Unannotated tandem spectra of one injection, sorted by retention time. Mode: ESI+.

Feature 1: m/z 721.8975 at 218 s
strong (>30%): 721.895 718.905 719.416 710.400 710.900 89.058 133.085 718.384
medium (5-30%): 711.404 719.914 87.042 437.233 177.112 711.907

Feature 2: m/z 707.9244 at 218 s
strong (>30%): 133.084 89.058 707.924 699.412
medium (5-30%): 177.110 437.228 699.917 221.139 331.174 569.316 481.256 87.042 305.155 243.122

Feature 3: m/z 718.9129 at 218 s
strong (>30%): 718.908 133.084 710.403 89.058 710.901 177.110 707.925 716.440 711.406
medium (5-30%): 716.936 481.264 708.425 87.043 393.210

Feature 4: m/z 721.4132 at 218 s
strong (>30%): 718.911 710.401 133.084 89.058 718.383 719.416 710.904 177.110 711.408
medium (5-30%): 525.284 481.261 87.042 437.229 349.182

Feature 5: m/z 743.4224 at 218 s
strong (>30%): 740.922 732.412 741.421 133.084 740.394 732.920 89.058
medium (5-30%): 437.235 177.110 733.419 393.211 525.287 481.261 349.180

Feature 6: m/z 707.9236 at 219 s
strong (>30%): 133.085 89.059 699.413 707.920 699.916 177.111
medium (5-30%): 437.229 134.088 482.267 349.179 305.154 525.286 560.814 283.170

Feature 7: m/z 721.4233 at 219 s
strong (>30%): 133.085 89.058 718.916 177.110 719.414 710.402
medium (5-30%): 718.379 710.899 719.918 221.135 283.176 87.043 371.230 327.201

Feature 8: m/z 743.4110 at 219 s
strong (>30%): 743.408 740.922 740.391
medium (5-30%): 732.414 741.421 133.084 89.058 732.921 437.232 733.415 177.112 481.265 349.189 569.315

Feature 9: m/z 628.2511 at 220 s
strong (>30%): 253.096 285.122
medium (5-30%): 286.121 254.102 225.103 628.247 624.840 235.083
weak (<5%): 210.081 287.133 209.104 329.162 192.064 187.085

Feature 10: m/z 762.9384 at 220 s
strong (>30%): 762.936 133.084 754.422 89.058 754.930 751.948 760.973
medium (5-30%): 177.112 760.466 752.454 755.426 481.262 349.182 87.041

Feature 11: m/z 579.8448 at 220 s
strong (>30%): 193.049 89.059 571.329 133.085 579.850 563.270
medium (5-30%): 571.834 254.141 569.361 177.112 144.077 131.068 577.872 572.337

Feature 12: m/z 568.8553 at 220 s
strong (>30%): 133.086 177.111 89.058 567.302 210.118 232.129
medium (5-30%): 568.850 545.625 552.620 144.073 188.102 265.154 87.042 166.090

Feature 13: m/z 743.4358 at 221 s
strong (>30%): 133.085 740.927 89.059 732.418 741.430 177.112 732.914 741.928
medium (5-30%): 740.395 331.176 221.134 733.417 327.201 415.254

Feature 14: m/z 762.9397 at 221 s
strong (>30%): 762.938 133.084 89.058 754.426 754.930 751.954
medium (5-30%): 752.456 177.109 760.466 760.960 481.260 752.956 437.233 131.068

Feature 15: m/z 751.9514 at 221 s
strong (>30%): 133.085 751.949 89.058 743.443 393.206 743.930
medium (5-30%): 177.107 134.090 744.443 287.149 437.239 569.319 87.043 525.291

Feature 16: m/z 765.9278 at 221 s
strong (>30%): 765.924 762.932 89.059 762.412 133.084 754.930 763.441
medium (5-30%): 754.427 763.946 177.111 755.433 525.290 437.237 481.259

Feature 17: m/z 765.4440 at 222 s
strong (>30%): 762.938 763.440 133.085 89.058 754.430 754.934 762.408
medium (5-30%): 177.110 755.431 481.261 221.139 283.177 87.042 525.288

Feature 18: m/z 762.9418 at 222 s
strong (>30%): 89.058 133.085 760.465 754.922 177.112
medium (5-30%): 755.428 613.335 754.432 221.139 87.042 175.098 752.956 752.449 437.238

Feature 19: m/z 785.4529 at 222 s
strong (>30%): 133.084 785.454 776.440 89.058 776.942 773.961 782.481 177.110 774.472 481.261
medium (5-30%): 782.979 777.440 783.481 437.230

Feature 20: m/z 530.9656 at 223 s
strong (>30%): 89.058 133.084 525.288
medium (5-30%): 177.111 87.043 481.259 517.963 393.210 305.154 131.068 526.300 261.131 90.062 331.175

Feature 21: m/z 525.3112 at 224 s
strong (>30%): 89.058 133.084 177.110
medium (5-30%): 87.042 221.135 239.148 195.120 90.062 283.172 327.201 459.269 175.099 199.096 437.233

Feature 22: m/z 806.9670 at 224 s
strong (>30%): 806.963 133.083 89.059 798.958
medium (5-30%): 804.991 525.284 798.456 796.477 795.975 569.311 481.258 804.493 349.180 437.231

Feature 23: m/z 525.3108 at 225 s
strong (>30%): 89.058 133.084 177.112 87.043
medium (5-30%): 415.257 221.137 239.144 459.281 243.120 283.171 331.172 349.183 195.120 242.139

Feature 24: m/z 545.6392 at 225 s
strong (>30%): 89.059 133.084 177.110
medium (5-30%): 481.262 393.204 87.042 349.187 539.975 540.649 540.305 437.237 261.132 525.301 305.156

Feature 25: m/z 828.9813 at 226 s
strong (>30%): 133.085 828.975 89.058 177.113 827.009 820.474 818.993 481.266 826.508 817.976
medium (5-30%): 820.965 821.970 437.237 818.489

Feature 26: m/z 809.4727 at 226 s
strong (>30%): 133.083 89.059 806.953 177.111 807.463 807.967 798.446 283.175
medium (5-30%): 595.337 798.950 503.305 221.141 349.186 806.411

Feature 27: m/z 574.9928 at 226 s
strong (>30%): 569.317 89.059 133.083 177.111
medium (5-30%): 525.288 481.256 437.231 349.181 569.657 569.986 393.212 567.306 251.080 567.661

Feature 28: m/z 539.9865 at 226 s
strong (>30%): 133.086 89.059 177.110
medium (5-30%): 87.042 283.174 151.094 221.135 239.147 437.227 124.080 503.302 195.119 327.199 199.097

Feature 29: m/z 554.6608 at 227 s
strong (>30%): 89.058 133.084 177.111
medium (5-30%): 87.042 371.227 221.137 419.223 327.196 459.278 117.091 287.144 239.150 415.256 95.047

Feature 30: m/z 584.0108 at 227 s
strong (>30%): 133.085 89.058 177.112
medium (5-30%): 87.043 327.202 221.138 481.271 243.122 155.070 437.242 575.348 569.320 134.089 415.251

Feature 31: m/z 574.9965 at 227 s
strong (>30%): 89.058 133.084 177.112
medium (5-30%): 569.321 90.062 437.234 393.205 569.644 525.285 481.265 327.201 305.156 87.042 239.147

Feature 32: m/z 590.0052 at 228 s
strong (>30%): 133.084 89.058 481.257 437.234 177.111
medium (5-30%): 525.292 569.312 584.667 393.212 576.997 438.241 243.119 583.014 584.337

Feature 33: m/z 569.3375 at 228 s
strong (>30%): 89.058 133.085 177.111
medium (5-30%): 283.174 221.137 415.248 459.279 503.310 87.042 195.118 371.226 239.146 547.334 327.203

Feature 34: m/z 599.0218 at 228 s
strong (>30%): 133.084 89.058 177.108
medium (5-30%): 283.173 481.263 437.237 243.121 239.150 596.996 265.160 459.282 221.137 525.295 569.311

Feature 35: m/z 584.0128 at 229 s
strong (>30%): 89.058 133.085 177.112
medium (5-30%): 87.045 283.175 221.141 503.304 569.319 327.202 415.244 437.234 155.096 90.061 195.121

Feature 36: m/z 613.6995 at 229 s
strong (>30%): 89.059 133.083
medium (5-30%): 177.111 87.043 525.281 415.259 233.070 371.227 589.311 481.263 111.043 131.068 437.231 393.207

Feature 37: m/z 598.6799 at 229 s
strong (>30%): 133.084 89.059 177.112
medium (5-30%): 87.043 525.294 459.282 90.061 393.208 131.071 134.089 569.314 415.255 327.201 591.362

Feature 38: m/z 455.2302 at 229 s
strong (>30%): 111.115 89.058 133.085 129.125
medium (5-30%): 166.090 146.094 144.072 127.108 309.096 221.141 124.080 155.093 102.067 287.178

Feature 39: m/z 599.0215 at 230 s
strong (>30%): 89.058 133.085 177.110
medium (5-30%): 481.262 525.282 113.058 591.346 327.201 95.049 437.227 597.005 155.071 331.168 503.309

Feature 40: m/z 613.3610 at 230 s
strong (>30%): 89.058 133.084
medium (5-30%): 177.110 87.043 481.258 437.234 525.274 569.318 591.355 113.059 327.200 611.328 415.251 283.170

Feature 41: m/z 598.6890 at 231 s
strong (>30%): 89.058 133.085
medium (5-30%): 177.109 221.135 87.042 596.989 481.261 547.337 596.659 525.292 327.197 437.233 507.273 320.700

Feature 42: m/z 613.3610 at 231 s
strong (>30%): 133.083 89.058 177.110
medium (5-30%): 525.289 371.224 283.176 221.138 134.088 569.315 265.162 415.253 459.279 239.150 349.184

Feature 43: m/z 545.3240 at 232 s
strong (>30%): 545.321
medium (5-30%): 282.166 264.158
weak (<5%): 177.114 379.263 412.280 137.058 245.191 116.103 400.191 337.258 145.061 431.301 302.788

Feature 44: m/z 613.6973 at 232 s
strong (>30%): 89.058 133.085
medium (5-30%): 177.109 349.188 327.196 87.042 415.249 525.285 175.090 283.172 113.059 569.273 178.115 569.309

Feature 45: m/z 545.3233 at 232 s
strong (>30%): 545.323
medium (5-30%): 282.171 379.255 205.083
weak (<5%): 116.103 264.159 283.173 511.189 512.194 489.583 543.310 193.026 378.165 503.276

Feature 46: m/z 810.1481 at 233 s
strong (>30%): 133.084 89.059 177.112 415.256
medium (5-30%): 327.204 87.043 221.139 393.207 283.185 808.459 525.287 503.315 613.352 90.066

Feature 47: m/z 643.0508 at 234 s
strong (>30%): 89.058 133.085 177.112
medium (5-30%): 641.098 305.161 87.043 437.232 569.311 641.362 134.086 640.349 613.357 393.214 525.296

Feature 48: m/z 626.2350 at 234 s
strong (>30%): 623.033 626.234
medium (5-30%): 251.079 624.034 133.084 622.037 89.058 283.106 177.109 241.094 301.117 225.101 540.003 252.085

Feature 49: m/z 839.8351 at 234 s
strong (>30%): 133.085 89.058 177.109 415.252 437.238 503.304
medium (5-30%): 265.166 349.192 221.134 481.255 305.153 459.290 87.043 371.227

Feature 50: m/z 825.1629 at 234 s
strong (>30%): 133.085 89.059 327.197
medium (5-30%): 437.236 239.150 503.301 481.256 221.143 188.956 371.226 328.206 175.095 177.108 415.247

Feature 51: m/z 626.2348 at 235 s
strong (>30%): 623.031 626.236 251.081
medium (5-30%): 624.034 283.106 89.058 622.026 133.086 301.115 450.203 541.009 150.088
weak (<5%): 241.096 177.112

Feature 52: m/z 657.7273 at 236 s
strong (>30%): 89.058 133.085 313.119
medium (5-30%): 87.044 177.108 233.069 134.091 437.248 265.163 111.042 613.350 564.369 639.593 127.073

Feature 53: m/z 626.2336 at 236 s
strong (>30%): 623.031 626.234
medium (5-30%): 283.106 624.034 251.081 622.027 133.083 450.200
weak (<5%): 344.134 212.914 134.093 195.091 223.087 301.116

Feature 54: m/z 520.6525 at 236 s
strong (>30%): 133.085 89.058 124.080 177.110
medium (5-30%): 102.067 146.092 199.124 210.112 221.138 517.285 90.065 159.996 166.087 131.068

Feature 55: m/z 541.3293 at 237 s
strong (>30%): 133.084 89.057 177.111 282.168 210.112 80.054 393.207
medium (5-30%): 145.065 279.821 155.101 166.086 203.076 102.065 265.149

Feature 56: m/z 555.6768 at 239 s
strong (>30%): 133.085 89.058
medium (5-30%): 102.067 219.120 221.141 177.114 553.384 232.127 254.139 550.339 287.164 349.179 166.085 213.794

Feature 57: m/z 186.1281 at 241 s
strong (>30%): 163.114 145.104
medium (5-30%): 181.121 159.973 89.037 160.912 135.944 99.060 107.053 145.079 75.026 117.931 84.957 95.015

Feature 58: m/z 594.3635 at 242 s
strong (>30%): 177.111 133.083 221.140 89.059 155.097
medium (5-30%): 87.042 124.080 102.066 233.789 134.087 243.154 377.122 280.155 470.525

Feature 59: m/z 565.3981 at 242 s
strong (>30%): 565.395
medium (5-30%): 89.060 379.895 230.155 395.070 426.238 188.101 124.070 311.874 519.399 393.126 481.214 539.488 393.205

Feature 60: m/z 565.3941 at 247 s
strong (>30%): 565.395
medium (5-30%): 175.115 529.268 133.080 183.118 388.721 158.090 483.765 510.666 182.082 563.295 351.227 453.246 152.062

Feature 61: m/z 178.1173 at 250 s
strong (>30%): 119.046 97.994 116.000 74.928 159.000
medium (5-30%): 120.052 91.055

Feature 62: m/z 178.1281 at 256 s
strong (>30%): 119.048
medium (5-30%): 137.086 140.997 74.930 119.084 91.053 118.918

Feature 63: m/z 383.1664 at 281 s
strong (>30%): 383.163
medium (5-30%): 252.053 381.185 99.081 117.091 381.146 328.000 87.046 232.135 219.102 177.022 205.117 291.185 158.108

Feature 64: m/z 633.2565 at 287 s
strong (>30%): 633.253
medium (5-30%): 299.139 427.154 428.124 563.366 238.964 119.081 227.176 221.136 431.291 256.975 631.356 155.087 329.149

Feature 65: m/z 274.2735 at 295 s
strong (>30%): 274.271
medium (5-30%): 147.076 256.263 208.908 253.016 238.031 272.137 155.031 153.121 168.057 217.074 199.024 118.041 197.084

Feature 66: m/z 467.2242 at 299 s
strong (>30%): 467.231
medium (5-30%): 147.115 349.159 135.115 408.203 355.125 407.210 146.096 141.088 105.067 255.211 145.134 296.189 363.161

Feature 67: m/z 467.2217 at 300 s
strong (>30%): 467.226
medium (5-30%): 407.204 405.096 347.191 413.304 433.396 187.146 396.150 418.245 181.157 252.968 373.158 129.090 447.277

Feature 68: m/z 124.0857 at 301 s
strong (>30%): 124.085
medium (5-30%): 106.074 107.073 109.945

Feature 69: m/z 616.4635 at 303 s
strong (>30%): 616.469 117.090 321.146 540.008 331.952 245.939 131.071 269.936 247.933 475.987 558.026 227.925
medium (5-30%): 267.935 243.943

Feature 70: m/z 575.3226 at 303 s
strong (>30%): 575.320
medium (5-30%): 537.139 343.140 285.035 445.308 244.991 361.175 553.031 572.027 277.103 555.228 189.160 250.099 369.993

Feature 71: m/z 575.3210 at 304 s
strong (>30%): 575.323
medium (5-30%): 555.260 337.255
weak (<5%): 572.397 494.047 442.216 142.941 393.208 133.066 256.169 296.192 407.174 89.061 393.240

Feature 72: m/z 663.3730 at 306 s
strong (>30%): 663.374
medium (5-30%): 343.128 481.255 345.131 660.420
weak (<5%): 596.003 286.102 476.296 271.133 217.142 395.237 494.201 206.996 435.060

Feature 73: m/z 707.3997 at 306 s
strong (>30%): 707.404
medium (5-30%): 391.286 355.267 373.275 413.250 374.277
weak (<5%): 183.123 316.173 141.091 689.934 704.464 122.949 175.150 465.814

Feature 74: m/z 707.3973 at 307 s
strong (>30%): 707.400 413.264
medium (5-30%): 391.287 408.302 373.266 414.271 413.303 343.128 303.189 641.259 355.270 690.358 619.039 133.081

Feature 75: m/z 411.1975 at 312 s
strong (>30%): 411.199
medium (5-30%): 351.181 409.219 409.181 351.052 349.212 352.166 238.978 343.132
weak (<5%): 291.152 405.174 86.097 107.085 409.495

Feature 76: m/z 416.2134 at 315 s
strong (>30%): 119.084
medium (5-30%): 135.081 120.088 281.139 133.062
weak (<5%): 357.150 281.177 117.070 107.083 169.135

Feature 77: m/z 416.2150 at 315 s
strong (>30%): 119.084
medium (5-30%): 135.079 120.085
weak (<5%): 391.145 281.135

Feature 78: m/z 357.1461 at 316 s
strong (>30%): 357.144
medium (5-30%): 314.184 195.076 338.854 107.088 355.282 174.991 277.009 302.088 117.067 337.232 217.188 232.107
weak (<5%): 171.115

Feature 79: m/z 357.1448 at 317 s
strong (>30%): 357.145
medium (5-30%): 341.254 175.142 179.139 355.218 161.129 163.129 203.142 131.973 299.214
weak (<5%): 355.262

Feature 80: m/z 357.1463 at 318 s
strong (>30%): 357.146
medium (5-30%): 331.179 297.206 332.194 355.224 153.028 135.111 297.176 161.067 85.026 182.075 83.041 101.070 339.242

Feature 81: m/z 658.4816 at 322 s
strong (>30%): 175.133 117.088
medium (5-30%): 291.217 357.148 359.145 407.299 658.488 101.096 115.959 405.155 292.221 656.402 343.131 135.115

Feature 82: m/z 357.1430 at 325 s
strong (>30%): 357.142
medium (5-30%): 332.304 145.104 111.056 125.021 355.238 249.089 223.106 190.095 257.142 215.050 245.156 269.215
weak (<5%): 130.079

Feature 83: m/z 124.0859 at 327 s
strong (>30%): 124.084
medium (5-30%): 83.060
weak (<5%): 84.962 107.061

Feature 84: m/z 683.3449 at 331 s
strong (>30%): 357.148 371.160
medium (5-30%): 359.154 372.164 358.151 681.307 182.031 373.171 77.046 255.101 586.668 173.028 648.884 533.827

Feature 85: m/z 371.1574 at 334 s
strong (>30%): 369.225 329.188 163.118 328.217 358.893 84.080 123.010 252.230 296.947 369.191 337.962 340.313 197.027 210.035

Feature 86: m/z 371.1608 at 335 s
strong (>30%): 371.161
medium (5-30%): 352.309 340.323 273.068 348.987 179.131 121.101 177.155 133.085 210.164 171.009 132.088

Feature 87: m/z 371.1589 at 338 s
strong (>30%): 371.160
medium (5-30%): 237.916 159.114 269.093 84.080 351.312 273.226 311.286 161.092 91.051 258.138 273.172 85.096 243.110

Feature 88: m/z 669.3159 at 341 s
strong (>30%): 669.308 667.328 607.309
medium (5-30%): 609.302 430.237 89.060 610.288 488.267 133.088 361.188 155.098 207.140 344.220 618.335

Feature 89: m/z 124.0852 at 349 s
strong (>30%): 124.083
medium (5-30%): 105.034
weak (<5%): 115.963

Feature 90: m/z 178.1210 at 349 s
strong (>30%): 178.123 119.047
medium (5-30%): 159.006 91.052 120.020

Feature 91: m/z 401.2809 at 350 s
strong (>30%): 401.286
medium (5-30%): 399.068 398.723 237.088 203.136 117.038 366.983 199.083 328.970 382.019 249.222 383.294 383.323 157.081

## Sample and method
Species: Homo sapiens
Acquired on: maXis
Study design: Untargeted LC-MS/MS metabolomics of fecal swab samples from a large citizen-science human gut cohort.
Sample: clinical group: unhealthy (not otherwise specified); material: feces; extract: 90% ethanol, resuspended in 50% methanol
Data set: AmericanGut3K dataset
